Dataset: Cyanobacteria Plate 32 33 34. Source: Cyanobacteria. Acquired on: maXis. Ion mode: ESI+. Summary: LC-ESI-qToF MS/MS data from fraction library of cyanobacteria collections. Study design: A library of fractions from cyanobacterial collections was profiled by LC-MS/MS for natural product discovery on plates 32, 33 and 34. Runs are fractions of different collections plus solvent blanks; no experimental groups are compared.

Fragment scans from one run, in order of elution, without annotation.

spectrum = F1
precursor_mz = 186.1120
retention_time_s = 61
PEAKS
154.9927 [100],
153.9591 [92],
155.9906 [63],
155.9545 [46],
167.9383 [45],
124.9898 [42],
125.9893 [37],
145.9881 [36],
144.9868 [32],
133.9950 [31]

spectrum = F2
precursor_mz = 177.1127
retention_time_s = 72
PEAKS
116.0050 [100],
146.0071 [51],
107.0009 [30],
125.0115 [30],
101.0033 [18],
137.0023 [16],
97.9952 [11],
147.0046 [11],
140.0086 [9],
117.0033 [9]

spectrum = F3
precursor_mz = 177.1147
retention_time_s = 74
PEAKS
116.0056 [100],
146.0073 [59],
101.0031 [30],
125.0118 [23],
106.9998 [20],
97.9945 [17],
137.0004 [15],
147.0036 [13],
117.0027 [6],
126.0113 [6]

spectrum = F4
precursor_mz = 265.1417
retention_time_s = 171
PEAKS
265.1411 [100],
193.1215 [20],
207.1371 [19],
165.1279 [18],
185.1139 [16],
249.1483 [16],
109.1002 [14],
163.1123 [14],
138.0674 [12],
133.1001 [12]

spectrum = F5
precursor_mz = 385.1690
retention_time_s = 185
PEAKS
385.1698 [100],
191.1445 [30],
207.1368 [25],
127.1115 [24],
383.2125 [19],
221.1547 [18],
161.0269 [18],
165.1265 [17],
221.0499 [16],
109.1025 [14]

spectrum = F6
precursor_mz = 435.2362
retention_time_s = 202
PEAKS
435.2359 [100],
219.1003 [30],
255.1356 [10],
251.1253 [6],
220.1022 [6],
207.0993 [4],
257.1519 [4],
109.1007 [3],
165.1273 [2],
137.0599 [2]

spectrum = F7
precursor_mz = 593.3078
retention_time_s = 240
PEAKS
345.1678 [100],
273.1505 [16],
346.1696 [12],
233.1522 [8],
205.0834 [6],
136.0847 [6],
165.1296 [6],
197.1178 [6],
177.0903 [5],
137.0968 [5]

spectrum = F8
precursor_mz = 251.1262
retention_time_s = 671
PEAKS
172.0967 [100],
251.1284 [18],
186.1125 [12],
112.0767 [7]

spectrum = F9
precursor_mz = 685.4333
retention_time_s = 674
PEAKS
685.4339 [100]

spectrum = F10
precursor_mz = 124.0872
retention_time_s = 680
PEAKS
124.0863 [100],
123.0915 [15]

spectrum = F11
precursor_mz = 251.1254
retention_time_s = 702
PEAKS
172.0969 [100],
251.1272 [18],
194.0780 [10],
143.0884 [5],
186.1130 [5]

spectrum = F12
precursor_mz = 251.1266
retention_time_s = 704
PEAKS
172.0963 [100],
251.1253 [24],
194.0786 [16]

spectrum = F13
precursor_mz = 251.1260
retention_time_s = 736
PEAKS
172.0976 [100],
251.1276 [22],
194.0792 [7],
101.0612 [5],
148.0904 [5],
207.1216 [5]
